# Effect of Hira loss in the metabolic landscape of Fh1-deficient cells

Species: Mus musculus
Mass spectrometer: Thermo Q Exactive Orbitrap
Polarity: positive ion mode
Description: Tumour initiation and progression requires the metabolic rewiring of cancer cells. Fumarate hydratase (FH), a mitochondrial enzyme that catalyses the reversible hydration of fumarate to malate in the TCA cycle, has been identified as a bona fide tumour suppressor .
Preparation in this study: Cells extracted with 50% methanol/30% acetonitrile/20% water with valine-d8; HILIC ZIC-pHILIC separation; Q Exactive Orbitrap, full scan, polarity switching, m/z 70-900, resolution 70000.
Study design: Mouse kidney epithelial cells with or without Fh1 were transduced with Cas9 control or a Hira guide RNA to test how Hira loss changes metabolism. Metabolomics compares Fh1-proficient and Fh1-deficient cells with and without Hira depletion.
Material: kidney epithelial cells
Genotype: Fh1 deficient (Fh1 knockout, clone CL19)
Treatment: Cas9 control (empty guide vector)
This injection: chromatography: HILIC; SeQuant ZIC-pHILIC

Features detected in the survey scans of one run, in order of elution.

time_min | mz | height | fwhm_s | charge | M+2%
10.18 | 117.066 | 9.8e5 | 13 | - | -
10.18 | 156.083 | 3.8e5 | 19 | - | -
10.18 | 394.188 | 3.5e5 | 14 | - | -
10.18 | 163.053 | 2.7e5 | 19 | - | -
10.18 | 199.180 | 2.5e5 | 54 | - | -
10.20 | 160.097 | 1.3e6 | 69 | - | -
10.20 | 235.634 | 8.9e5 | 12 | - | -
10.20 | 405.171 | 6.8e5 | 16 | - | -
10.20 | 168.069 | 6.5e5 | 58 | - | -
10.20 | 98.984 | 6.3e5 | 31 | - | -
10.20 | 339.620 | 5.7e5 | 16 | - | -
10.20 | 141.113 | 4.6e5 | 27 | - | -
10.20 | 458.249 | 3.3e5 | 8 | - | -
10.20 | 395.161 | 2.3e5 | 10 | - | -
10.22 | 634.269 | 1.9e6 | 13 | 1 | -
10.22 | 317.137 | 8.5e5 | 12 | - | -
10.22 | 399.144 | 5.3e5 | 13 | - | -
10.22 | 290.072 | 3.0e5 | 8 | - | -
10.22 | 111.074 | 3.0e5 | 13 | - | -
10.22 | 89.107 | 2.9e5 | 12 | - | -
10.22 | 288.224 | 2.8e5 | 9 | - | -
10.22 | 488.259 | 2.7e5 | 9 | - | -
10.23 | 88.039 | 2.0e6 | 10 | - | -
10.23 | 118.061 | 1.9e6 | 10 | - | -
10.23 | 329.148 | 9.1e5 | 9 | - | -
10.23 | 402.143 | 9.0e5 | 31 | 1 | -
10.23 | 129.138 | 8.1e5 | 16 | - | -
10.23 | 455.252 | 7.4e5 | 10 | 1 | -
10.23 | 343.164 | 3.4e5 | 7 | - | -
10.23 | 537.165 | 3.4e5 | 19 | - | -
10.23 | 401.194 | 3.4e5 | 12 | - | -
10.23 | 127.086 | 3.4e5 | 23 | - | -
10.23 | 300.194 | 3.3e5 | 9 | - | -
10.23 | 128.082 | 3.1e5 | 8 | - | -
10.23 | 288.144 | 3.1e5 | 24 | - | -
10.23 | 245.149 | 3.1e5 | 21 | - | -
10.25 | 272.171 | 1.8e6 | 9 | 1 | -
10.25 | 244.165 | 1.0e6 | 13 | - | -
10.25 | 136.589 | 5.6e5 | 10 | - | -
10.25 | 406.202 | 5.2e5 | 30 | - | -
10.25 | 483.259 | 3.8e5 | 6 | - | -
10.25 | 212.014 | 3.7e5 | 25 | - | -
10.25 | 183.101 | 2.2e5 | 14 | - | -
10.25 | 124.039 | 2.1e5 | 16 | - | -
10.27 | 74.097 | 1.7e6 | 94 | - | -
10.27 | 323.174 | 1.1e6 | 35 | - | -
10.27 | 280.121 | 3.5e5 | 7 | - | -
10.27 | 102.091 | 3.2e5 | 8 | - | -
10.27 | 469.704 | 3.2e5 | 15 | - | -
10.27 | 344.227 | 2.7e5 | 27 | - | -
10.27 | 144.085 | 2.6e5 | 15 | - | -
10.27 | 188.175 | 2.5e5 | 14 | - | -
10.27 | 212.138 | 2.5e5 | 8 | - | -
10.29 | 361.182 | 1.7e6 | 9 | - | -
10.29 | 578.273 | 4.1e5 | 22 | - | -
10.29 | 96.064 | 3.5e5 | 12 | - | -
10.29 | 212.177 | 2.8e5 | 9 | - | -
10.31 | 637.134 | 6.9e5 | 8 | - | -
10.31 | 389.177 | 3.6e5 | 10 | - | -
10.31 | 259.113 | 3.6e5 | 18 | - | -
10.31 | 72.081 | 3.3e5 | 19 | - | -
10.31 | 156.138 | 3.0e5 | 12 | - | -
10.31 | 438.201 | 2.7e5 | 7 | - | -
10.31 | 172.097 | 2.5e5 | 13 | - | -
10.31 | 615.260 | 2.2e5 | 24 | - | -
10.33 | 382.200 | 1.7e6 | 52 | - | -
10.33 | 86.071 | 3.0e5 | 6 | - | -
10.33 | 170.129 | 2.6e5 | 8 | - | -
10.33 | 426.046 | 2.4e5 | 7 | - | -
10.35 | 377.551 | 2.9e5 | 9 | - | -
10.35 | 385.196 | 2.8e5 | 37 | - | -
10.35 | 414.259 | 2.6e5 | 12 | - | -
10.35 | 73.789 | 2.1e5 | 5 | - | -
10.37 | 227.113 | 1.3e6 | 13 | - | -
10.37 | 615.174 | 1.2e6 | 16 | - | -
10.37 | 196.080 | 4.7e5 | 54 | - | -
10.37 | 331.076 | 4.5e5 | 34 | - | -
10.37 | 336.180 | 3.7e5 | 6 | - | -
10.37 | 285.183 | 2.7e5 | 15 | - | -
10.37 | 361.171 | 2.4e5 | 9 | - | -
10.39 | 198.052 | 9.3e5 | 10 | - | -
10.39 | 228.123 | 4.8e5 | 18 | - | -
10.39 | 730.264 | 4.1e5 | 9 | - | -
10.39 | 320.036 | 4.0e5 | 8 | - | -
10.39 | 238.044 | 3.8e5 | 9 | - | -
10.39 | 447.690 | 3.7e5 | 8 | - | -
10.39 | 193.133 | 3.3e5 | 8 | - | -
10.39 | 212.064 | 2.6e5 | 8 | - | -
10.41 | 179.048 | 2.2e6 | 15 | - | -
10.41 | 77.021 | 1.5e6 | 24 | - | -
10.41 | 136.062 | 8.0e5 | 25 | - | -
10.41 | 380.173 | 4.7e5 | 25 | - | -
10.41 | 336.146 | 4.3e5 | 10 | - | -
10.41 | 186.221 | 4.1e5 | 36 | - | -
10.41 | 505.221 | 3.9e5 | 8 | - | -
10.41 | 162.022 | 3.5e5 | 8 | - | -
10.41 | 506.205 | 3.3e5 | 8 | - | -
10.41 | 176.092 | 2.8e5 | 15 | - | -
10.41 | 297.159 | 2.8e5 | 7 | - | -
10.43 | 542.067 | 7.5e5 | 17 | - | -
10.43 | 523.147 | 6.3e5 | 9 | - | -
10.43 | 212.072 | 5.0e5 | 28 | - | -
10.43 | 178.122 | 4.9e5 | 52 | - | -
10.43 | 329.193 | 4.9e5 | 7 | - | -
10.43 | 73.790 | 4.1e5 | 7 | - | -
10.43 | 366.144 | 3.5e5 | 8 | - | -
10.43 | 616.177 | 3.3e5 | 10 | - | -
10.43 | 245.058 | 3.0e5 | 9 | - | -
10.45 | 333.176 | 5.7e5 | 10 | - | -
10.45 | 195.122 | 5.3e5 | 38 | - | -
10.45 | 76.021 | 5.0e5 | 18 | - | -
10.45 | 428.036 | 4.8e5 | 12 | - | -
10.45 | 346.046 | 4.6e5 | 28 | - | -
10.45 | 148.051 | 3.9e5 | 6 | - | -
10.45 | 419.187 | 3.2e5 | 8 | - | -
10.45 | 370.233 | 3.0e5 | 8 | - | -
10.45 | 221.138 | 3.0e5 | 23 | - | -
10.45 | 299.160 | 2.8e5 | 12 | - | -
10.45 | 189.087 | 2.7e5 | 7 | - | -
10.45 | 76.020 | 2.0e5 | 28 | - | -
10.47 | 233.059 | 6.8e5 | 24 | - | -
10.47 | 473.119 | 3.8e5 | 9 | - | -
10.48 | 128.070 | 5.9e5 | 36 | - | -
10.48 | 151.096 | 4.3e5 | 8 | - | -
10.48 | 530.270 | 3.9e5 | 9 | - | -
10.48 | 237.169 | 2.5e5 | 18 | - | -
10.50 | 522.177 | 3.9e5 | 7 | - | -
10.50 | 438.178 | 3.8e5 | 14 | - | -
10.50 | 422.183 | 3.8e5 | 24 | - | -
10.50 | 130.055 | 3.1e5 | 7 | - | -
10.50 | 131.034 | 2.8e5 | 8 | - | -
10.52 | 88.076 | 1.9e6 | 13 | - | -
10.52 | 195.088 | 9.2e5 | 69 | - | -
10.52 | 198.113 | 3.8e5 | 9 | - | -
10.52 | 106.086 | 2.6e5 | 12 | - | -
10.52 | 261.159 | 2.5e5 | 24 | - | -
10.52 | 175.071 | 2.4e5 | 12 | - | -
10.54 | 246.156 | 5.1e5 | 19 | - | -
10.54 | 212.121 | 4.5e5 | 20 | - | -
10.54 | 391.192 | 3.5e5 | 12 | - | -
10.54 | 637.156 | 3.5e5 | 24 | - | -
10.54 | 391.284 | 3.2e5 | 19 | - | -
10.54 | 164.092 | 3.1e5 | 9 | - | -
10.54 | 180.102 | 2.7e5 | 9 | - | -
10.54 | 112.076 | 2.5e5 | 10 | - | -
10.54 | 212.133 | 2.4e5 | 13 | - | -
10.56 | 541.160 | 1.3e6 | 36 | 1 | -
10.56 | 288.144 | 3.4e5 | 30 | - | -
10.56 | 405.172 | 2.3e5 | 7 | - | -
10.58 | 346.031 | 6.1e5 | 32 | - | -
10.58 | 199.144 | 3.5e5 | 6 | - | -
10.58 | 684.201 | 3.1e5 | 15 | - | -
10.58 | 73.790 | 3.1e5 | 12 | - | -
10.58 | 188.092 | 2.6e5 | 19 | - | -
10.58 | 126.074 | 2.6e5 | 7 | - | -
10.58 | 138.066 | 2.5e5 | 57 | - | -
10.58 | 253.179 | 2.2e5 | 34 | - | -
10.58 | 239.148 | 2.2e5 | 24 | - | -
10.58 | 300.201 | 2.0e5 | 13 | - | -
10.58 | 155.081 | 2.0e5 | 30 | - | -
10.60 | 233.076 | 2.2e6 | 9 | - | -
10.60 | 387.190 | 9.5e5 | 9 | 1 | -
10.60 | 110.071 | 8.9e5 | 14 | - | -
10.60 | 212.115 | 5.5e5 | 21 | - | -
10.60 | 305.251 | 5.5e5 | 29 | - | -
10.60 | 116.070 | 5.3e5 | 13 | - | -
10.60 | 439.210 | 4.9e5 | 8 | - | -
10.60 | 218.149 | 3.3e5 | 10 | - | -
10.60 | 344.227 | 3.2e5 | 27 | - | -
10.60 | 276.166 | 3.2e5 | 7 | - | -
10.60 | 246.133 | 3.1e5 | 17 | - | -
10.60 | 251.175 | 2.7e5 | 13 | - | -
10.60 | 177.100 | 2.7e5 | 6 | - | -
10.60 | 262.143 | 2.6e5 | 17 | - | -
10.60 | 285.147 | 2.3e5 | 7 | - | -
10.60 | 188.958 | 2.3e5 | 14 | - | -
10.60 | 173.092 | 2.2e5 | 20 | - | -
10.60 | 115.075 | 2.2e5 | 6 | - | -
10.60 | 432.279 | 2.1e5 | 32 | - | -
10.60 | 151.086 | 2.1e5 | 22 | - | -
10.62 | 190.107 | 1.2e6 | 40 | - | -
10.62 | 86.060 | 1.2e6 | 30 | - | -
10.62 | 365.206 | 6.3e5 | 39 | 1 | -
10.62 | 212.117 | 5.2e5 | 17 | - | -
10.62 | 231.123 | 3.8e5 | 24 | - | -
10.62 | 353.206 | 3.5e5 | 22 | - | -
10.62 | 225.134 | 3.5e5 | 23 | - | -
10.62 | 230.140 | 3.0e5 | 13 | - | -
10.62 | 227.139 | 2.5e5 | 15 | - | -
10.62 | 114.055 | 2.2e5 | 8 | - | -
10.62 | 294.133 | 1.9e5 | 17 | - | -
10.62 | 428.275 | 1.9e5 | 23 | - | -
10.64 | 249.108 | 1.0e6 | 10 | - | -
10.64 | 486.280 | 4.5e5 | 13 | - | -
10.64 | 414.259 | 3.5e5 | 13 | - | -
10.64 | 501.168 | 3.4e5 | 24 | - | -
10.64 | 72.081 | 3.3e5 | 9 | - | -
10.64 | 466.146 | 3.1e5 | 7 | - | -
10.64 | 243.148 | 2.4e5 | 13 | - | -
10.64 | 200.103 | 2.3e5 | 8 | - | -
10.64 | 532.719 | 2.0e5 | 16 | - | -
10.64 | 170.081 | 2.0e5 | 10 | - | -
10.66 | 248.160 | 4.4e5 | 9 | - | -
10.66 | 130.159 | 2.4e5 | 9 | - | -
10.66 | 163.060 | 2.3e5 | 13 | - | -
10.66 | 229.118 | 2.2e5 | 13 | - | -
10.66 | 401.194 | 2.2e5 | 25 | - | -
10.66 | 289.139 | 2.1e5 | 20 | - | -
10.66 | 137.115 | 2.1e5 | 29 | - | -
10.66 | 265.165 | 2.0e5 | 8 | - | -
10.66 | 254.994 | 1.9e5 | 9 | - | -
10.68 | 276.195 | 7.0e5 | 61 | - | -
10.68 | 111.055 | 5.3e5 | 25 | - | -
10.68 | 304.113 | 5.0e5 | 9 | - | -
10.68 | 142.086 | 4.7e5 | 32 | - | -
10.68 | 469.070 | 4.2e5 | 19 | - | -
10.68 | 92.071 | 4.0e5 | 20 | - | -
10.68 | 136.087 | 3.6e5 | 13 | - | -
10.68 | 174.992 | 3.5e5 | 9 | - | -
10.68 | 135.101 | 3.3e5 | 10 | - | -
10.68 | 363.187 | 3.2e5 | 7 | - | -
10.68 | 446.167 | 3.1e5 | 16 | - | -
10.68 | 372.065 | 2.5e5 | 14 | - | -
10.68 | 587.748 | 2.4e5 | 12 | - | -
10.70 | 263.087 | 1.5e6 | 8 | - | -
10.70 | 298.096 | 5.9e5 | 25 | - | -
10.70 | 344.034 | 5.0e5 | 25 | - | -
10.70 | 126.102 | 4.6e5 | 12 | - | -
10.70 | 325.112 | 3.7e5 | 15 | - | -
10.70 | 405.199 | 3.6e5 | 17 | - | -
10.70 | 459.248 | 3.4e5 | 6 | - | -
10.70 | 125.107 | 3.3e5 | 19 | - | -
10.70 | 243.137 | 3.2e5 | 9 | - | -
10.70 | 193.133 | 2.9e5 | 19 | - | -
10.70 | 258.153 | 2.4e5 | 7 | - | -
10.70 | 348.028 | 2.4e5 | 9 | - | -
10.70 | 190.049 | 2.3e5 | 19 | - | -
10.70 | 142.097 | 2.2e5 | 14 | - | -
10.70 | 332.068 | 2.2e5 | 27 | - | -
10.70 | 132.065 | 2.1e5 | 8 | - | -
10.70 | 145.985 | 2.0e5 | 13 | - | -
10.70 | 358.049 | 2.0e5 | 12 | - | -
10.70 | 509.184 | 2.0e5 | 14 | - | -
10.70 | 122.096 | 1.9e5 | 8 | - | -
10.72 | 365.105 | 1.3e6 | 15 | - | -
10.72 | 306.129 | 1.2e6 | 9 | 1 | -
10.72 | 360.150 | 9.9e5 | 30 | - | -
10.72 | 576.192 | 9.2e5 | 15 | - | -
10.72 | 217.107 | 4.0e5 | 53 | - | -
10.72 | 496.156 | 3.3e5 | 6 | - | -
10.72 | 219.097 | 3.2e5 | 7 | - | -
10.72 | 637.133 | 3.1e5 | 16 | - | -
10.72 | 200.173 | 2.5e5 | 21 | - | -
10.72 | 205.037 | 2.3e5 | 36 | - | -
10.72 | 331.201 | 2.3e5 | 31 | - | -
10.72 | 240.170 | 2.2e5 | 8 | - | -
10.74 | 275.103 | 4.4e5 | 12 | - | -
10.74 | 212.131 | 2.6e5 | 8 | - | -
10.74 | 122.081 | 2.3e5 | 45 | - | -
10.74 | 145.133 | 2.2e5 | 7 | - | -
10.74 | 421.199 | 2.0e5 | 35 | - | -
10.75 | 433.203 | 2.7e5 | 6 | - | -
10.75 | 306.075 | 2.3e5 | 6 | - | -
10.75 | 300.194 | 2.0e5 | 8 | - | -
10.75 | 151.123 | 2.0e5 | 9 | - | -
10.77 | 162.076 | 1.8e6 | 10 | - | -
10.77 | 86.060 | 1.0e6 | 12 | - | -
10.77 | 144.065 | 6.9e5 | 12 | - | -
10.77 | 401.247 | 5.3e5 | 42 | - | -
10.77 | 232.117 | 3.0e5 | 17 | - | -
10.77 | 161.092 | 2.9e5 | 25 | - | -
10.77 | 275.258 | 2.6e5 | 9 | - | -
10.77 | 88.039 | 2.3e5 | 12 | - | -
10.79 | 134.045 | 1.5e6 | 9 | - | -
10.79 | 343.123 | 8.4e5 | 17 | - | -
10.79 | 271.151 | 3.3e5 | 10 | - | -
10.79 | 374.062 | 3.0e5 | 12 | - | -
10.79 | 235.154 | 2.9e5 | 23 | - | -
10.79 | 184.097 | 2.1e5 | 7 | - | -
10.81 | 125.090 | 3.4e5 | 21 | - | -
10.83 | 513.138 | 5.3e5 | 19 | - | -
10.83 | 168.113 | 4.2e5 | 25 | - | -
10.85 | 308.196 | 2.0e5 | 8 | - | -
10.85 | 275.052 | 2.0e5 | 7 | - | -
10.87 | 184.057 | 9.5e5 | 8 | - | -
10.87 | 219.174 | 5.1e5 | 23 | - | -
10.87 | 492.160 | 3.9e5 | 15 | - | -
10.87 | 166.086 | 3.4e5 | 17 | - | -
10.89 | 340.027 | 7.5e5 | 19 | - | -
10.89 | 242.077 | 5.1e5 | 7 | - | -
10.89 | 531.135 | 4.8e5 | 12 | - | -
10.91 | 98.983 | 1.8e6 | 14 | - | -
10.91 | 184.089 | 1.5e6 | 22 | - | -
10.91 | 263.049 | 1.3e6 | 20 | - | -
10.91 | 506.205 | 2.3e5 | 12 | - | -
10.93 | 184.059 | 2.1e6 | 14 | - | -
10.93 | 491.156 | 1.7e6 | 32 | - | -
10.93 | 146.081 | 4.9e5 | 5 | - | -
10.93 | 587.247 | 4.7e5 | 5 | - | -
10.93 | 284.032 | 4.7e5 | 8 | - | -
10.93 | 71.072 | 2.0e5 | 14 | - | -
10.97 | 456.200 | 1.9e6 | 13 | 1 | -
10.97 | 377.150 | 1.0e6 | 25 | - | -
10.97 | 86.096 | 7.9e5 | 8 | - | -
10.97 | 156.042 | 7.8e5 | 10 | - | -
10.97 | 339.107 | 7.7e5 | 29 | - | -
10.97 | 91.783 | 6.5e5 | 21 | - | -
10.97 | 205.143 | 4.4e5 | 15 | - | -
10.97 | 180.159 | 2.4e5 | 9 | - | -
10.99 | 606.248 | 1.7e6 | 19 | - | -
10.99 | 550.205 | 1.1e6 | 13 | - | -
10.99 | 140.011 | 8.0e5 | 14 | - | -
10.99 | 193.143 | 7.9e5 | 439 | - | -
10.99 | 86.095 | 6.3e5 | 17 | - | -
11.01 | 114.091 | 1.6e6 | 104 | - | -
11.01 | 389.121 | 1.1e6 | 16 | - | -
11.01 | 397.166 | 7.2e5 | 15 | - | -
11.01 | 242.126 | 6.7e5 | 14 | - | -
11.01 | 768.120 | 4.5e5 | 12 | - | -
11.01 | 630.412 | 4.3e5 | 9 | - | -
11.01 | 84.044 | 2.4e5 | 7 | - | -
11.03 | 184.046 | 1.5e6 | 13 | - | -
11.03 | 166.026 | 6.0e5 | 19 | - | -
11.04 | 638.193 | 6.0e5 | 13 | - | -
11.04 | 86.096 | 5.6e5 | 8 | - | -
11.06 | 384.114 | 1.2e6 | 8 | - | -
11.06 | 425.044 | 8.8e5 | 14 | - | -
11.06 | 656.252 | 8.0e5 | 14 | - | -
11.06 | 80.973 | 6.5e5 | 6 | - | -
11.06 | 285.119 | 4.5e5 | 10 | - | -
11.08 | 607.252 | 5.1e5 | 8 | - | -
11.08 | 158.165 | 4.3e5 | 27 | - | -
11.10 | 184.093 | 9.2e5 | 31 | - | -
11.10 | 184.100 | 8.9e5 | 19 | - | -
11.10 | 132.102 | 5.3e5 | 8 | - | -
11.10 | 432.280 | 2.0e5 | 8 | - | -
11.12 | 88.076 | 2.0e6 | 24 | - | -
11.12 | 207.159 | 8.1e5 | 19 | - | -
11.12 | 184.010 | 5.8e5 | 17 | - | -
11.14 | 369.144 | 1.2e6 | 23 | - | -
11.14 | 184.139 | 6.9e5 | 25 | - | -
11.14 | 628.229 | 6.8e5 | 10 | - | -
11.14 | 168.113 | 3.9e5 | 15 | - | -
11.16 | 222.029 | 5.8e5 | 17 | - | -
11.16 | 264.054 | 5.6e5 | 24 | - | -
11.16 | 158.154 | 5.1e5 | 9 | - | -
11.16 | 205.081 | 4.9e5 | 8 | - | -
11.18 | 104.111 | 9.3e5 | 6 | - | -
11.18 | 98.789 | 3.5e5 | 28 | - | -
11.18 | 184.021 | 3.4e5 | 16 | - | -
11.18 | 173.092 | 2.8e5 | 23 | - | -
11.20 | 105.104 | 6.7e5 | 10 | - | -
11.20 | 397.167 | 5.6e5 | 18 | - | -
11.20 | 105.113 | 4.1e5 | 9 | - | -
11.20 | 492.160 | 2.3e5 | 12 | - | -
11.22 | 489.114 | 1.9e6 | 9 | - | -
11.22 | 271.103 | 6.1e5 | 7 | - | -
11.22 | 355.011 | 6.0e5 | 7 | - | -
11.22 | 86.096 | 5.5e5 | 5 | - | -
11.22 | 357.007 | 4.7e5 | 5 | - | -
11.22 | 286.200 | 4.0e5 | 7 | - | -
11.24 | 198.123 | 4.2e5 | 15 | - | -
11.26 | 400.147 | 2.0e6 | 16 | - | -
11.26 | 442.185 | 1.7e6 | 9 | 1 | -
11.26 | 262.150 | 6.6e5 | 7 | - | -
11.26 | 531.135 | 5.5e5 | 12 | - | -
11.26 | 173.021 | 4.3e5 | 9 | - | -
11.26 | 275.171 | 4.0e5 | 8 | - | -
11.26 | 582.209 | 2.3e5 | 15 | - | -
11.28 | 131.118 | 7.2e5 | 15 | - | -
11.28 | 102.055 | 4.4e5 | 13 | - | -
11.28 | 611.234 | 3.9e5 | 8 | - | -
11.28 | 388.254 | 3.4e5 | 18 | - | -
11.28 | 447.159 | 3.2e5 | 14 | - | -
11.29 | 250.051 | 1.9e6 | 20 | - | -
11.29 | 88.076 | 1.7e6 | 12 | - | -
11.29 | 298.096 | 4.9e5 | 10 | - | -
11.29 | 456.185 | 4.6e5 | 7 | - | -
11.29 | 86.096 | 4.4e5 | 8 | - | -
11.31 | 114.091 | 1.6e6 | 30 | - | -
11.31 | 88.112 | 5.5e5 | 6 | - | -
11.31 | 207.059 | 4.0e5 | 16 | - | -
11.31 | 169.097 | 3.7e5 | 14 | - | -
11.31 | 193.133 | 3.3e5 | 6 | - | -
11.31 | 184.099 | 3.2e5 | 10 | - | -
11.31 | 155.081 | 3.1e5 | 9 | - | -
11.33 | 273.119 | 1.2e6 | 12 | - | -
11.33 | 260.053 | 9.9e5 | 8 | - | -
11.33 | 484.206 | 7.9e5 | 10 | - | -
11.33 | 401.139 | 5.2e5 | 14 | - | -
11.33 | 560.160 | 4.4e5 | 5 | - | -
11.33 | 284.032 | 4.3e5 | 5 | - | -
11.33 | 422.183 | 4.0e5 | 9 | - | -
11.33 | 190.116 | 3.3e5 | 32 | - | -
11.33 | 279.686 | 3.0e5 | 13 | - | -
11.33 | 374.063 | 2.8e5 | 13 | - | -
11.35 | 610.231 | 1.1e6 | 13 | - | -
11.35 | 348.070 | 1.0e6 | 31 | - | -
11.35 | 275.103 | 6.2e5 | 10 | - | -
11.35 | 129.138 | 6.0e5 | 9 | - | -
